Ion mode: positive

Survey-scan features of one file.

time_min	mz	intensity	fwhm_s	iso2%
16.67	524.463	3.2e2	3	-
16.67	494.448	1.3e2	9	-
16.68	441.359	1.8e2	6	-
16.68	436.388	1.2e2	12	-
16.69	391.279	1.8e3	4	-
16.69	392.287	6.6e2	4	-
16.69	167.034	1.7e2	4	-
16.69	556.461	1.3e2	7	-
16.70	413.266	6.1e2	4	-
16.70	149.023	5.3e2	4	-
16.70	279.160	2.7e2	4	-
16.72	538.514	1.6e2	7	-
16.72	556.455	1.3e2	8	-
16.73	371.314	3.3e2	3	-
16.73	393.300	2.9e2	5	-
16.73	496.453	1.3e2	5	-
16.73	612.520	1.7e2	11	-
16.73	445.321	1.4e2	14	-
16.74	656.553	1.6e2	11	-
16.74	606.594	1.3e2	6	-
16.75	445.326	1.5e2	26	-
16.79	610.185	1.4e3	8	44
16.79	624.204	2.6e2	8	49
16.79	615.512	1.4e2	11	-
16.79	614.182	1.3e2	5	-
16.79	410.350	1.5e2	6	-
16.80	564.546	1.6e2	16	-
16.80	573.469	1.5e2	12	-
16.80	357.264	1.4e2	13	-
16.81	608.600	1.3e2	12	-
16.83	392.295	1.4e2	7	-
16.85	570.475	1.9e2	3	-
16.86	562.520	1.3e2	10	-
16.89	600.497	1.4e2	3	-
16.89	586.489	1.3e2	8	-
16.89	618.583	1.3e2	6	-
16.90	577.523	1.3e2	5	-
16.91	572.461	1.8e2	14	-
16.92	634.617	1.3e2	7	-
16.93	622.609	1.3e2	4	-
16.93	618.591	1.2e2	20	-
16.94	632.601	1.3e2	25	-
16.95	604.571	1.6e2	7	-
16.95	563.507	1.3e2	10	-
16.95	536.165	1.3e3	6	38
16.95	659.539	1.2e2	17	-
17.03	702.216	2.1e2	3	57
17.03	703.211	1.3e2	4	-
17.04	548.508	1.7e2	31	-
17.04	590.563	1.5e2	4	-
17.05	656.564	1.6e2	13	-
17.05	557.457	1.3e2	22	-
17.06	338.322	2.4e3	2	-
17.06	339.342	1.3e3	4	-
17.06	675.676	7.8e2	3	18
17.06	340.354	2.2e2	5	-
17.06	338.788	1.8e2	2	-
17.06	594.586	1.8e2	17	-
17.06	321.314	1.6e2	4	-
17.06	452.402	1.3e2	31	-
17.06	636.624	1.3e2	13	-
17.06	228.197	2.3e2	4	-
17.06	580.573	1.9e2	20	-
17.06	608.592	1.9e2	7	-
17.06	658.516	1.8e2	11	-
17.06	321.317	1.8e2	3	-
17.06	487.383	1.3e2	14	-
17.06	646.606	1.3e2	5	-
17.07	562.527	1.8e2	111	-
17.07	538.523	1.8e2	48	-
17.07	620.600	1.7e2	29	-
17.07	556.450	1.5e2	28	-
17.07	565.534	1.4e2	4	-
17.07	582.588	1.4e2	13	-
17.07	510.496	1.4e2	23	-
17.07	520.477	1.4e2	22	-
17.07	587.496	1.3e2	8	-
17.07	700.577	1.3e2	6	-
17.07	480.434	1.3e2	15	-
17.07	684.581	1.3e2	7	-
17.07	451.391	1.2e2	25	-
17.08	572.464	2.2e2	12	-
17.08	578.555	2.0e2	7	-
17.08	604.564	1.7e2	4	-
17.08	438.380	1.5e2	6	-
17.08	508.475	1.3e2	24	-
17.09	526.433	1.9e2	27	-
17.09	634.618	1.5e2	25	-
17.09	601.510	1.5e2	5	-
17.09	560.509	1.3e2	36	-
17.09	574.523	1.3e2	17	-
17.10	482.413	2.0e2	15	-
17.10	604.570	1.9e2	20	-
17.10	401.288	1.8e2	43	-
17.10	622.610	1.6e2	8	-
17.10	628.543	1.4e2	6	-
17.10	465.407	1.3e2	9	-
17.11	396.336	1.7e2	29	-
17.11	496.466	1.4e2	6	-
17.11	549.499	1.4e2	10	-
17.11	605.569	1.2e2	15	-
17.12	440.362	2.7e2	45	-
17.12	468.401	1.7e2	8	-
17.12	648.622	1.4e2	6	-
17.12	551.518	1.4e2	11	-
17.12	576.533	1.7e2	5	-
17.12	585.484	1.3e2	10	-
17.12	626.549	1.3e2	9	-
17.13	570.468	2.3e2	19	-
17.13	498.403	1.9e2	43	-
17.14	614.504	2.2e2	4	-
17.14	563.491	2.0e2	6	-
17.14	454.384	2.0e2	4	-
17.14	441.364	1.5e2	3	-
17.14	700.594	1.4e2	4	-
17.14	549.508	1.4e2	5	-
17.14	568.581	1.3e2	6	-
17.14	335.279	1.3e2	51	-
17.15	564.534	2.3e2	7	-
17.15	594.587	1.8e2	11	-
17.15	615.518	1.5e2	12	-
17.15	646.624	1.3e2	4	-
17.16	573.476	1.7e2	6	-
17.16	537.499	1.4e2	7	-
17.16	579.555	1.3e2	8	-
17.16	517.436	1.3e2	23	-
17.16	510.487	1.2e2	3	-
17.17	484.387	2.9e2	135	-
17.17	528.417	2.6e2	105	-
17.17	552.537	1.9e2	20	-
17.17	590.554	1.8e2	10	-
17.17	620.609	1.6e2	10	-
17.17	542.439	1.5e2	40	-
17.17	588.538	1.5e2	15	-
17.17	512.413	1.4e2	35	-
17.17	534.494	1.3e2	33	-
17.17	636.636	1.3e2	6	-
17.17	366.320	1.3e2	83	-
17.17	546.492	1.2e2	5	-
17.17	526.429	1.6e2	4	-
17.18	550.525	1.8e2	25	-
17.18	498.397	1.5e2	6	-
17.19	603.535	1.3e2	4	-
17.19	507.456	1.3e2	23	-
17.20	578.550	2.0e2	10	-
17.20	573.468	1.8e2	4	-
17.20	618.586	1.7e2	21	-
17.20	622.618	1.5e2	12	-
17.20	494.451	1.3e2	15	-
17.21	614.508	2.3e2	13	-
17.21	572.455	2.1e2	12	-
17.21	543.449	1.3e2	26	-
17.22	624.629	1.3e2	11	-
17.23	550.523	1.8e2	17	-
17.23	522.492	1.6e2	48	-
17.23	524.507	1.5e2	3	-
17.23	534.493	1.4e2	19	-
17.23	606.587	2.0e2	33	-
17.23	566.549	1.7e2	8	-
17.23	503.419	1.4e2	7	-
17.23	521.472	1.3e2	10	-
17.23	648.627	1.3e2	7	-
17.24	592.573	1.9e2	14	-
17.24	496.448	1.7e2	2	-
17.24	590.551	1.6e2	4	-
17.24	532.467	1.3e2	5	-
17.24	510.491	1.3e2	11	-
17.25	596.607	1.4e2	16	-
17.25	612.523	1.4e2	5	-
17.25	424.365	1.3e2	42	-
17.25	565.540	1.3e2	7	-
17.25	546.486	1.2e2	3	-
17.26	468.397	1.6e2	4	-
17.26	524.503	1.6e2	7	-
17.26	560.507	1.4e2	17	-
17.27	482.422	1.9e2	8	-
17.27	620.601	1.8e2	10	-
17.27	438.385	1.5e2	65	-
17.27	588.533	1.5e2	7	-
17.27	551.517	1.3e2	4	-
17.28	600.500	1.7e2	12	-
17.28	556.457	1.5e2	11	-
17.28	496.459	1.5e2	4	-
17.28	628.549	1.4e2	3	-
17.28	602.547	1.3e2	4	-
17.28	557.467	1.3e2	5	-
17.29	564.538	1.9e2	19	-
17.29	536.509	1.8e2	58	-
17.30	548.509	1.5e2	25	-
17.30	549.496	1.3e2	3	-
17.31	594.596	1.7e2	4	-
17.31	700.605	1.6e2	6	-
17.32	419.323	1.7e2	16	-
17.33	573.479	1.5e2	3	-
17.33	700.585	1.4e2	4	-
17.34	763.521	5.1e2	7	-
17.34	708.517	2.8e2	6	-
17.34	632.604	1.6e2	16	-
17.34	764.541	5.3e2	6	-
17.34	663.460	3.0e2	8	-
17.34	694.499	3.0e2	5	-
17.34	750.530	2.8e2	6	29
17.34	552.540	1.7e2	12	-
17.35	765.553	2.2e2	8	-
17.35	608.604	1.6e2	7	-
17.35	695.512	1.5e2	6	-
17.35	520.475	1.3e2	16	-
17.36	709.524	1.6e2	8	-
17.36	590.559	1.6e2	6	-
17.36	546.493	1.3e2	7	-
17.37	601.511	1.3e2	12	-
17.37	605.559	1.2e2	6	-
17.38	636.630	1.2e2	8	-
17.38	617.570	1.2e2	5	-
17.39	506.454	1.3e2	3	-
17.39	505.436	1.3e2	25	-
17.39	561.501	1.2e2	5	-
17.39	608.599	1.9e2	13	-
17.39	496.454	1.5e2	16	-
17.40	600.509	1.6e2	6	-
17.41	758.227	2.0e2	15	-
17.41	573.477	1.6e2	12	-
17.41	503.421	1.3e2	3	-
17.42	606.584	1.9e2	14	-
17.42	512.416	1.6e2	19	-
17.42	566.560	1.5e2	9	-
17.42	622.614	1.5e2	20	-
17.42	602.553	1.3e2	12	-
17.42	551.523	1.2e2	5	-
17.43	580.569	1.8e2	10	-
17.43	860.671	1.4e2	5	-
17.43	593.563	1.2e2	6	-
17.44	572.459	1.9e2	7	-
17.44	702.552	1.6e2	37	-
17.44	759.229	1.6e2	13	-
17.44	615.522	1.5e2	3	-
17.44	587.496	1.5e2	11	-
17.44	524.508	1.4e2	4	-
17.44	419.332	1.2e2	10	-
17.45	816.644	1.9e2	5	30
17.45	699.594	1.7e2	31	-
17.45	760.227	1.3e2	12	-
17.45	656.565	1.3e2	6	-
17.45	517.433	1.3e2	17	-
17.45	670.590	1.3e2	17	-
17.46	772.613	2.1e2	5	-
17.46	579.552	1.3e2	11	-
17.46	487.386	1.3e2	12	-
17.46	419.327	1.3e2	12	-
17.47	482.420	1.9e2	17	-
17.47	524.498	1.6e2	3	-
17.48	614.510	2.2e2	7	-
17.48	772.623	2.2e2	5	-
17.48	506.457	1.3e2	15	-
17.49	590.554	1.7e2	26	-
17.49	396.335	1.6e2	27	-
17.50	728.597	2.6e2	6	-
17.50	441.365	1.3e2	10	-
17.50	549.497	1.2e2	7	-
17.50	618.578	1.7e2	5	-
17.50	636.635	1.3e2	18	-
17.51	684.207	7.1e2	8	-
17.51	685.209	5.1e2	8	-
17.51	686.207	3.8e2	8	27
17.51	698.222	2.8e2	9	53
17.51	566.553	1.7e2	11	-
17.51	580.568	1.6e2	8	-
17.52	684.573	3.2e2	7	-
17.52	604.568	1.7e2	22	-
17.52	700.590	1.7e2	12	-
17.52	524.507	1.6e2	7	-
17.52	534.487	1.4e2	16	-
17.52	698.600	1.4e2	11	-
17.52	563.516	1.2e2	3	-
17.52	689.546	1.2e2	8	-
17.53	628.546	1.4e2	5	-
17.54	640.546	2.8e2	7	-
17.54	616.524	2.0e2	5	-
17.54	592.574	1.9e2	18	-
17.54	550.522	1.7e2	17	-
17.54	648.630	1.4e2	22	-
17.55	498.400	1.5e2	9	-
17.55	510.487	1.3e2	14	-
17.55	594.585	1.9e2	27	-
17.55	618.586	1.4e2	3	-
17.56	552.516	2.6e2	5	-
17.56	590.562	1.5e2	4	-
17.57	566.544	2.1e2	7	-
17.57	586.493	1.5e2	3	-
17.57	531.442	1.4e2	5	-
17.58	440.367	2.2e2	12	-
17.58	508.472	1.8e2	26	-
17.58	615.514	1.7e2	15	-
17.58	573.469	1.6e2	6	-
17.59	102.128	2.0e2	96	-
17.59	557.452	1.7e2	5	-
17.59	522.493	1.7e2	16	-
17.59	574.519	1.4e2	26	-
17.59	494.454	1.3e2	16	-
17.60	469.389	1.9e2	4	-
17.60	520.474	1.5e2	16	-
17.61	103.957	2.1e2	8	-
17.61	357.261	2.0e2	41	-
17.61	513.417	1.7e2	11	-
17.61	618.579	1.6e2	6	-
17.62	401.288	2.3e2	27	-
17.62	445.321	2.1e2	45	-
17.62	487.375	1.3e2	3	-
17.63	601.508	1.5e2	7	-
17.63	489.344	1.2e2	9	-
17.64	634.616	1.6e2	16	-
17.66	776.238	1.6e2	5	63
17.66	273.167	1.3e2	16	-
17.66	596.604	1.3e2	9	-
17.66	622.610	1.6e2	5	-
17.66	563.508	1.3e2	5	-
17.66	791.252	1.3e2	5	-
17.67	566.560	1.5e2	3	-
17.67	602.541	1.4e2	5	-
17.67	587.502	1.3e2	11	-
17.67	790.255	1.3e2	4	-
17.67	575.514	1.2e2	6	-
17.67	424.370	1.2e2	13	-
17.68	410.351	2.0e2	53	-
17.68	482.421	1.6e2	3	-
17.68	473.374	1.3e2	8	-
17.68	505.441	1.3e2	4	-
17.68	509.472	1.2e2	13	-
17.69	522.487	1.8e2	8	-
17.69	578.557	1.8e2	13	-
17.69	577.528	1.3e2	8	-
17.69	545.472	1.2e2	9	-
17.70	498.406	1.9e2	14	-
17.70	496.457	1.6e2	5	-
17.70	508.473	1.5e2	11	-
17.70	628.543	1.3e2	4	-
17.71	566.547	1.8e2	4	-
17.71	529.430	1.6e2	27	-
17.71	646.616	1.4e2	38	-
17.71	560.508	1.3e2	19	-
17.72	586.491	1.8e2	12	-
17.72	608.607	1.6e2	3	-
17.72	573.480	1.5e2	3	-
17.72	419.332	1.3e2	7	-
17.72	606.590	1.9e2	9	-
17.72	548.508	1.6e2	12	-
17.72	556.455	1.4e2	11	-
17.72	602.557	1.3e2	3	-
17.73	592.575	1.7e2	7	-
17.73	531.452	1.6e2	2	-
17.73	524.505	1.5e2	8	-
17.73	487.385	1.4e2	6	-
17.73	615.527	1.4e2	3	-
17.73	463.395	1.3e2	10	-
17.73	491.428	1.3e2	18	-
17.74	528.425	2.2e2	5	-
17.74	566.557	1.7e2	5	-
17.74	538.523	1.6e2	9	-
17.74	512.418	1.3e2	5	-
17.74	559.484	1.3e2	25	-
17.74	506.460	1.2e2	9	-
17.75	552.534	1.9e2	10	-
17.75	482.429	1.7e2	5	-
17.75	632.599	1.5e2	15	-
17.75	465.412	1.4e2	14	-
17.75	585.493	1.4e2	9	-
17.75	503.423	1.4e2	5	-
17.75	523.488	1.4e2	21	-
17.75	477.411	1.3e2	9	-
17.75	507.459	1.3e2	6	-
17.75	509.465	1.3e2	3	-
17.76	454.381	2.2e2	36	-
17.76	564.541	2.0e2	16	-
17.76	576.537	1.8e2	35	-
17.76	620.607	1.7e2	9	-
17.76	534.494	1.7e2	13	-
17.76	634.620	1.7e2	7	-
17.76	600.507	1.6e2	2	-
17.76	601.512	1.5e2	4	-
17.76	579.555	1.3e2	11	-
17.76	493.442	1.3e2	8	-
17.76	702.555	1.2e2	6	-
17.77	571.478	1.6e2	5	-
17.77	535.487	1.5e2	6	-
17.77	622.622	1.5e2	8	-
17.77	618.588	1.4e2	12	-
17.77	648.639	1.4e2	4	-
17.77	485.387	1.4e2	15	-
17.77	658.522	1.3e2	12	-
17.77	549.505	1.3e2	5	-
17.77	440.362	2.2e2	11	-
17.77	468.404	1.7e2	4	-
17.77	588.539	1.5e2	3	-
17.77	475.401	1.4e2	5	-
17.77	543.452	1.3e2	13	-
17.77	479.428	1.3e2	30	-
17.77	461.377	1.3e2	14	-
17.78	636.624	1.6e2	3	-
17.78	519.455	1.5e2	15	-
17.78	557.467	1.4e2	7	-
